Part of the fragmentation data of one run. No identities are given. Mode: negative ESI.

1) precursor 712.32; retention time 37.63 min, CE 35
<peaks>
- 240.14/90
- 337.25/53
- 339.35/31
- 468.43/31
- 547.30/56
- 565.33/524
- 566.31/42
- 583.34/999
- 677.46/56
- 681.38/75
- 690.44/38
- 693.24/44
- 694.38/632
- 695.43/415
</peaks>

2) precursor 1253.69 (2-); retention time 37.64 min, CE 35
<peaks>
- 643.50/169
- 771.46/672
- 1121.30/193
- 1150.13/221
- 1226.63/370
- 1227.75/189
- 1232.71/157
- 1233.36/205
- 1236.11/170
- 1236.72/134
- 1620.87/283
- 1717.84/999
- 1718.80/654
- 1863.96/128
</peaks>

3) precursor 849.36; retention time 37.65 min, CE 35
<peaks>
- 546.39/68
- 644.34/40
- 721.09/37
- 787.44/176
- 813.45/30
- 825.93/24
- 831.32/999
- 835.00/22
- 839.83/29
</peaks>

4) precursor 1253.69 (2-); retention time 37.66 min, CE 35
<peaks>
- 771.44/619
- 772.55/182
- 1121.43/182
- 1150.34/374
- 1171.56/126
- 1224.27/155
- 1226.67/403
- 1227.80/141
- 1233.27/237
- 1236.44/258
- 1620.85/317
- 1621.87/159
- 1717.85/999
- 1718.89/639
</peaks>

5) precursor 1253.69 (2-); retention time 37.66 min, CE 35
<peaks>
- 643.49/220
- 771.48/675
- 772.50/309
- 1121.82/215
- 1150.48/325
- 1226.64/501
- 1227.62/255
- 1233.02/369
- 1236.35/346
- 1620.80/284
- 1621.92/199
- 1717.83/999
- 1718.86/839
- 1719.88/264
</peaks>

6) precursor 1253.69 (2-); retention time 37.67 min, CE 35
<peaks>
- 626.47/78
- 643.42/110
- 771.51/483
- 789.56/85
- 1121.13/135
- 1150.17/205
- 1226.60/380
- 1232.66/318
- 1236.33/144
- 1262.68/72
- 1620.92/311
- 1717.86/999
- 1718.98/77
- 1863.97/99
</peaks>

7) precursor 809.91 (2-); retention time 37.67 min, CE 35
<peaks>
- 645.79/131
- 670.75/156
- 679.40/999
- 680.17/321
- 688.38/580
- 689.17/158
- 767.00/133
- 779.78/117
- 792.82/136
- 796.14/97
- 801.76/208
- 1273.89/141
- 1274.71/283
- 1275.65/132
</peaks>

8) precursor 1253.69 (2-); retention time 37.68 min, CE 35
<peaks>
- 771.47/587
- 772.51/405
- 1121.57/210
- 1150.74/278
- 1226.64/227
- 1227.70/359
- 1233.19/318
- 1233.97/201
- 1236.89/339
- 1620.81/150
- 1621.85/241
- 1717.87/383
- 1718.87/999
- 1719.86/480
</peaks>

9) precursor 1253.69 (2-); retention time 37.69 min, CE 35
<peaks>
- 643.48/115
- 771.50/687
- 772.50/202
- 1121.14/210
- 1150.27/309
- 1226.66/331
- 1227.69/163
- 1233.07/391
- 1236.44/205
- 1620.86/241
- 1622.03/171
- 1717.82/999
- 1718.90/680
- 1863.92/180
</peaks>

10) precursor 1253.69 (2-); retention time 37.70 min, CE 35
<peaks>
- 771.46/733
- 772.53/289
- 1121.82/175
- 1150.42/291
- 1226.66/454
- 1227.60/254
- 1232.91/359
- 1236.44/265
- 1237.32/173
- 1620.78/215
- 1621.90/258
- 1717.86/999
- 1718.80/771
- 1719.81/296
</peaks>

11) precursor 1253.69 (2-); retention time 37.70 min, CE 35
<peaks>
- 626.46/102
- 643.49/120
- 771.46/567
- 789.57/110
- 1121.29/173
- 1150.22/201
- 1171.24/119
- 1226.69/408
- 1232.71/351
- 1236.41/201
- 1620.82/243
- 1717.87/999
- 1719.05/112
- 1863.88/156
</peaks>

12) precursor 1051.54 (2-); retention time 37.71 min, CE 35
<peaks>
- 929.56/31
- 930.24/20
- 938.74/480
- 947.70/999
- 1024.84/21
- 1033.65/560
- 1034.61/42
</peaks>

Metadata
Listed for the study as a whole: food metagenome, blank sample
Acquired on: LTQ-FT (Thermo Fisher Scientific)
Run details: organism: food metagenome; food: Pork hum
Study: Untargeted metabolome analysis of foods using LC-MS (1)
